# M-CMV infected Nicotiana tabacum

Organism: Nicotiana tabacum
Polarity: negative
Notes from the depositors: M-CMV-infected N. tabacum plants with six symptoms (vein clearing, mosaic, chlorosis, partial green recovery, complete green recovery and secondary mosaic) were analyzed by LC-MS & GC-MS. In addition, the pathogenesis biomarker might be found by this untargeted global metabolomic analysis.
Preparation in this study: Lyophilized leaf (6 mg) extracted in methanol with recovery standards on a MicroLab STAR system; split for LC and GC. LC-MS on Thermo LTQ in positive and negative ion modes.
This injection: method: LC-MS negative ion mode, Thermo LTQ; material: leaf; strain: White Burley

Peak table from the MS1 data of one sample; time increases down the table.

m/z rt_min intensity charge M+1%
647.6 2.17 4.8e3 - -
414.5 2.17 3.8e3 - -
292.1 2.17 3.1e3 1 27
663.5 2.17 3.1e3 - -
307.9 2.17 2.3e3 - -
271.2 2.17 2.2e3 - -
321.3 2.17 2.2e3 - -
258.1 2.17 2.0e3 - -
244.1 2.17 1.9e3 - -
318.6 2.17 1.5e3 - -
302.1 2.17 1.5e3 - -
446.3 2.17 1.2e3 - -
320.3 2.17 1.1e3 - -
381.3 2.17 1.0e3 - -
521.3 2.17 1.0e3 - -
395.3 2.17 1.0e3 - -
872.8 2.17 1.0e3 1 61
384.1 2.17 9.3e2 - -
447.3 2.17 9.0e2 - -
278.2 2.17 8.3e2 - -
393.2 2.17 7.9e2 - -
879.5 2.17 7.7e2 1 52
620.4 2.17 7.5e2 - -
438.2 2.18 5.0e3 - -
454.2 2.18 2.9e3 - -
321.1 2.18 2.2e3 - -
624.6 2.18 2.2e3 - -
222.1 2.18 1.8e3 - -
662.6 2.18 1.7e3 - -
544.0 2.18 1.6e3 - -
322.0 2.18 9.2e2 - -
291.2 2.18 8.1e2 - -
686.3 2.18 6.5e2 - -
522.3 2.18 6.5e2 - -
670.4 2.18 6.4e2 - -
479.2 2.18 6.4e2 - -
306.3 2.18 6.2e2 - -
412.2 2.19 2.6e3 1 23
220.2 2.19 1.4e3 - -
335.1 2.19 1.3e3 1 28
411.3 2.19 1.2e3 - -
451.2 2.19 1.0e3 1 47
340.1 2.19 8.8e2 - -
396.3 2.19 8.8e2 - -
434.2 2.19 7.5e2 - -
410.2 2.19 6.5e2 - -
361.2 2.19 1.8e3 - -
311.2 2.19 1.5e3 1 25
403.2 2.19 1.1e3 - -
386.3 2.19 1.0e3 - -
314.2 2.19 9.6e2 - -
450.3 2.19 7.8e2 - -
288.9 2.20 4.7e3 1 19
245.1 2.20 4.0e3 - -
612.1 2.20 2.7e3 1 33
287.2 2.20 1.4e3 - -
288.3 2.20 1.0e3 - -
192.9 2.21 2.8e3 - -
423.1 2.21 1.4e3 - -
688.1 2.21 9.7e2 - -
242.1 2.21 6.7e2 - -
357.2 2.22 1.4e3 - -
339.3 2.22 6.9e2 - -
430.3 2.22 6.2e2 - -
180.0 2.23 3.7e3 - -
247.1 2.23 1.6e3 - -
605.1 2.23 1.5e3 1 43
445.0 2.23 8.9e2 - -
258.9 2.23 8.0e2 - -
317.4 2.23 6.8e2 - -
438.1 2.24 1.5e3 - -
267.1 2.24 1.4e3 - -
295.2 2.24 6.3e2 - -
288.9 2.24 3.1e3 - -
603.0 2.24 1.1e3 - -
86.3 2.25 1.5e3 - -
349.2 2.25 1.1e3 - -
268.1 2.25 8.5e2 - -
236.1 2.25 7.1e2 - -
490.3 2.25 6.5e2 - -
351.2 2.26 4.5e3 1 17
307.2 2.26 2.8e3 - -
517.1 2.27 2.9e3 1 26
417.3 2.27 1.5e3 1 32
206.3 2.27 1.5e3 - -
367.2 2.28 1.9e3 - -
319.2 2.28 1.8e3 1 28
461.3 2.28 1.8e3 - -
315.0 2.28 1.2e3 - -
160.3 2.28 9.9e2 - -
236.8 2.29 2.7e3 - -
431.2 2.29 1.4e3 - -
407.2 2.29 1.3e3 - -
350.3 2.29 1.0e3 - -
400.0 2.29 7.1e2 - -
434.3 2.29 7.0e2 - -
389.2 2.29 6.9e2 - -
513.3 2.29 9.2e2 - -
421.2 2.29 8.7e2 - -
385.2 2.29 8.2e2 - -
415.2 2.29 8.2e2 - -
390.1 2.29 7.7e2 - -
414.0 2.29 7.5e2 - -
321.2 2.30 1.0e3 - -
495.2 2.30 6.7e2 - -
496.2 2.30 6.1e2 - -
215.1 2.31 2.2e3 1 19
311.2 2.31 6.3e2 - -
393.2 2.32 1.2e3 1 33
592.3 2.32 7.1e2 - -
307.2 2.33 4.5e3 1 17
491.2 2.33 1.5e3 1 42
372.3 2.33 1.2e3 - -
295.6 2.33 9.8e2 - -
279.1 2.34 3.5e3 1 31
539.3 2.34 2.3e3 1 38
375.1 2.34 1.7e3 - -
333.1 2.34 1.1e3 - -
363.2 2.34 8.9e2 - -
535.2 2.34 7.1e2 1 45
296.9 2.34 6.0e2 - -
265.1 2.34 3.1e3 1 17
479.3 2.34 2.2e3 - -
605.1 2.34 2.2e3 1 44
417.3 2.34 2.1e3 1 25
462.2 2.34 1.3e3 1 26
349.1 2.35 1.8e3 - -
365.1 2.35 6.2e2 - -
614.0 2.36 1.0e3 - -
451.2 2.36 9.9e2 1 47
154.1 2.36 8.2e2 - -
552.3 2.36 7.7e2 1 43
450.1 2.37 1.9e3 - -
589.1 2.37 1.1e3 - -
413.1 2.37 6.9e2 - -
408.2 2.37 6.6e2 - -
564.1 2.37 6.5e2 - -
86.4 2.38 1.5e3 - -
471.2 2.39 1.5e3 - -
706.2 2.39 7.3e2 1 64
371.2 2.39 3.2e3 - -
356.2 2.39 2.6e3 1 32
419.2 2.39 2.1e3 1 31
431.2 2.39 1.7e3 1 39
405.1 2.39 1.5e3 - -
390.1 2.39 1.3e3 - -
404.2 2.39 9.3e2 - -
392.3 2.39 8.5e2 - -
406.2 2.39 8.3e2 - -
238.1 2.39 6.6e2 - -
373.2 2.39 6.1e2 - -
430.6 2.40 6.6e2 - -
367.3 2.41 2.5e3 - -
386.1 2.41 1.4e3 - -
362.1 2.41 1.1e3 - -
323.1 2.41 7.3e2 - -
523.4 2.41 6.8e2 - -
359.2 2.42 1.5e3 1 39
400.1 2.42 9.0e2 - -
383.1 2.42 7.6e2 - -
335.1 2.42 6.2e2 - -
524.3 2.43 6.9e2 - -
535.0 2.43 6.3e2 - -
307.2 2.44 1.1e3 - -
221.1 2.44 1.0e3 - -
486.3 2.44 8.4e2 - -
493.2 2.44 7.9e2 - -
433.2 2.44 1.0e3 - -
436.1 2.44 9.7e2 1 46
226.1 2.44 7.7e2 - -
819.0 2.45 4.3e3 - -
90.2 2.45 3.0e3 - -
251.1 2.45 1.4e3 - -
321.0 2.45 1.2e3 - -
431.3 2.45 1.1e3 - -
409.2 2.45 1.0e3 - -
387.3 2.45 8.6e2 - -
581.4 2.45 7.0e2 1 53
821.3 2.45 6.6e2 - -
238.8 2.46 4.7e3 1 12
277.2 2.46 1.5e3 - -
241.1 2.46 1.5e3 - -
509.2 2.46 1.3e3 - -
263.1 2.46 9.2e2 - -
295.1 2.46 7.5e2 - -
702.4 2.46 7.0e2 - -
235.1 2.47 1.9e3 - -
344.3 2.47 1.8e3 - -
537.0 2.47 1.3e3 1 48
399.2 2.47 1.2e3 - -
257.1 2.47 1.1e3 - -
403.1 2.47 1.1e3 - -
424.1 2.47 9.8e2 - -
471.1 2.48 1.5e3 1 35
361.2 2.48 1.4e3 - -
533.2 2.48 1.0e3 - -
425.2 2.48 6.7e2 - -
327.2 2.48 6.0e2 - -
397.2 2.49 3.4e3 1 38
265.1 2.49 9.9e2 - -
418.4 2.49 9.4e2 - -
275.1 2.49 8.8e2 - -
414.2 2.49 7.8e2 - -
485.0 2.49 7.8e2 - -
442.1 2.49 6.6e2 - -
270.3 2.49 6.4e2 - -
358.3 2.49 6.2e2 - -
417.3 2.50 1.9e3 - -
160.4 2.50 1.9e3 - -
373.2 2.50 1.1e3 - -
586.2 2.51 6.5e2 - -
294.1 2.52 7.0e2 - -
416.1 2.53 2.0e3 - -
356.1 2.53 1.6e3 - -
389.1 2.53 1.1e3 - -
443.3 2.53 8.8e2 - -
317.1 2.54 1.0e3 - -
391.1 2.54 8.6e2 - -
335.3 2.54 6.0e2 - -
682.3 2.54 2.1e3 1 29
344.3 2.54 8.7e2 - -
82.4 2.54 6.5e2 - -
567.2 2.55 2.7e3 1 49
451.1 2.55 1.5e3 - -
514.5 2.55 1.1e3 - -
361.2 2.56 3.6e3 1 35
254.5 2.56 2.1e3 - -
430.1 2.56 1.1e3 - -
433.2 2.56 1.1e3 - -
449.2 2.56 1.1e3 - -
397.1 2.56 1.0e3 - -
125.1 2.57 4.2e3 - -
714.3 2.57 2.6e3 1 40
365.3 2.57 1.1e3 - -
329.1 2.57 1.1e3 - -
450.7 2.57 9.3e2 - -
420.2 2.57 6.1e2 - -
200.1 2.58 1.5e3 - -
320.4 2.58 1.2e3 - -
357.1 2.58 1.1e3 - -
348.1 2.58 8.7e2 - -
323.2 2.58 6.2e2 - -
489.2 2.58 6.1e2 - -
160.3 2.59 1.1e3 - -
261.1 2.59 1.1e3 - -
144.2 2.59 1.9e3 - -
427.2 2.59 7.8e2 - -
291.2 2.59 7.5e2 - -
403.2 2.60 3.2e3 1 38
405.1 2.60 2.7e3 1 34
515.0 2.60 1.6e3 - -
96.3 2.60 1.2e3 - -
516.3 2.60 9.2e2 - -
214.1 2.61 3.2e3 - -
521.2 2.61 9.7e2 - -
275.9 2.61 8.6e2 - -
553.2 2.61 8.4e2 - -
331.2 2.61 7.0e2 - -
567.2 2.62 2.5e3 1 47
475.3 2.62 1.4e3 - -
464.4 2.62 7.9e2 - -
771.9 2.62 6.8e2 - -
429.2 2.63 1.7e3 - -
551.2 2.63 8.3e2 - -
411.1 2.63 6.0e2 - -
139.1 2.64 1.4e3 - -
354.0 2.64 1.2e3 - -
605.3 2.64 6.8e2 - -
550.3 2.64 6.8e2 - -
393.1 2.64 6.5e2 - -
454.8 2.64 6.5e2 - -
781.3 2.64 6.2e2 - -
418.0 2.64 2.7e3 - -
523.2 2.64 1.7e3 - -
859.3 2.64 1.5e3 1 74
463.0 2.64 1.3e3 - -
329.2 2.64 1.3e3 1 31
438.8 2.64 1.3e3 - -
363.2 2.64 1.2e3 - -
106.2 2.64 1.1e3 - -
391.1 2.64 9.3e2 - -
710.9 2.64 9.1e2 - -
853.4 2.64 7.5e2 1 34
377.1 2.64 7.2e2 - -
528.3 2.64 7.0e2 - -
463.4 2.65 1.3e3 - -
335.2 2.65 1.2e3 - -
788.1 2.65 1.0e3 - -
301.2 2.65 7.7e2 1 34
539.2 2.66 1.3e3 1 44
435.3 2.66 8.0e2 - -
349.2 2.66 7.2e2 - -
350.1 2.66 6.8e2 - -
365.2 2.67 2.9e3 1 27
341.1 2.68 1.8e3 - -
358.2 2.68 1.2e3 - -
364.3 2.68 8.8e2 - -
313.2 2.68 6.9e2 - -
481.3 2.69 9.7e2 - -
385.2 2.69 9.3e2 - -
465.3 2.69 2.9e3 - -
214.0 2.69 2.8e3 - -
517.0 2.69 2.8e3 1 27
453.4 2.69 7.1e2 - -
407.2 2.69 6.9e2 - -
828.4 2.69 6.3e2 - -
434.3 2.69 6.1e2 - -
258.2 2.70 1.1e3 - -
477.2 2.70 6.3e2 - -
317.5 2.70 6.2e2 - -
236.2 2.71 2.3e3 - -
475.3 2.71 1.7e3 1 41
421.2 2.71 7.4e2 - -
480.7 2.71 6.3e2 - -
261.1 2.72 3.4e3 - -
495.2 2.72 2.2e3 - -
415.2 2.72 1.2e3 - -
460.4 2.72 1.1e3 - -
305.1 2.72 8.9e2 - -
317.2 2.72 7.0e2 - -
937.1 2.73 2.2e3 1 57
690.3 2.73 1.1e3 1 71
345.1 2.73 8.7e2 - -
506.3 2.73 6.8e2 - -
937.3 2.74 1.5e3 1 84
359.1 2.74 1.3e3 - -
450.3 2.74 1.2e3 1 40
417.3 2.74 1.2e3 - -
526.3 2.74 1.0e3 - -
855.4 2.74 8.1e2 - -
175.1 2.74 2.7e3 - -
387.2 2.74 2.0e3 - -
382.0 2.74 1.1e3 - -
471.1 2.75 3.9e3 - -
427.2 2.75 2.1e3 1 25
533.9 2.75 1.1e3 - -
418.5 2.75 7.9e2 - -
489.2 2.75 7.9e2 - -
535.2 2.75 7.4e2 - -
470.3 2.75 7.4e2 - -
497.4 2.75 6.8e2 - -
389.2 2.76 9.2e2 - -
772.1 2.76 8.1e2 1 50
347.1 2.77 3.3e3 1 20
502.2 2.77 7.6e2 1 44
486.6 2.77 7.1e2 - -
382.5 2.77 6.4e2 - -
683.1 2.78 3.7e3 1 52
670.3 2.78 2.8e3 1 53
303.2 2.78 2.7e3 1 25
405.1 2.78 1.2e3 1 36
521.2 2.78 9.9e2 - -
363.0 2.78 9.5e2 - -
581.3 2.78 8.7e2 1 52
472.3 2.79 4.9e3 1 31
501.2 2.79 9.2e2 - -
547.2 2.79 9.0e2 - -
837.4 2.79 8.0e2 1 60
441.1 2.79 1.4e3 - -
462.4 2.79 8.8e2 - -
442.2 2.79 7.1e2 - -
571.2 2.79 6.8e2 - -
403.1 2.80 1.9e3 - -
395.1 2.80 1.4e3 - -
224.2 2.80 7.1e2 - -
548.3 2.80 6.9e2 - -
675.3 2.80 6.1e2 - -
402.9 2.81 2.7e3 - -
539.2 2.81 1.4e3 1 41
257.1 2.81 1.0e3 - -
96.4 2.82 3.0e3 - -
697.1 2.82 2.4e3 1 33
203.0 2.83 2.4e3 - -
329.1 2.83 1.5e3 - -
415.2 2.83 1.3e3 1 39
160.2 2.83 9.0e2 - -
453.2 2.83 7.3e2 - -
667.0 2.83 6.8e2 - -
507.3 2.84 9.3e2 - -
581.2 2.84 7.4e2 - -
100.1 2.85 2.2e3 - -
263.1 2.85 1.5e3 - -
537.1 2.85 1.1e3 - -
413.3 2.85 1.0e3 - -
248.2 2.85 8.6e2 - -
412.3 2.85 8.2e2 - -
701.3 2.86 1.9e3 - -
702.3 2.86 1.8e3 - -
120.1 2.86 1.2e3 - -
538.3 2.86 6.2e2 - -
498.9 2.87 4.8e3 - -
455.2 2.87 1.4e3 1 29
472.1 2.87 1.4e3 - -
457.0 2.87 1.2e3 - -
295.2 2.87 7.2e2 - -
836.9 2.88 4.6e3 1 37
819.1 2.88 3.5e3 - -
793.4 2.88 1.9e3 1 46
250.9 2.88 1.8e3 - -
418.3 2.88 1.5e3 - -
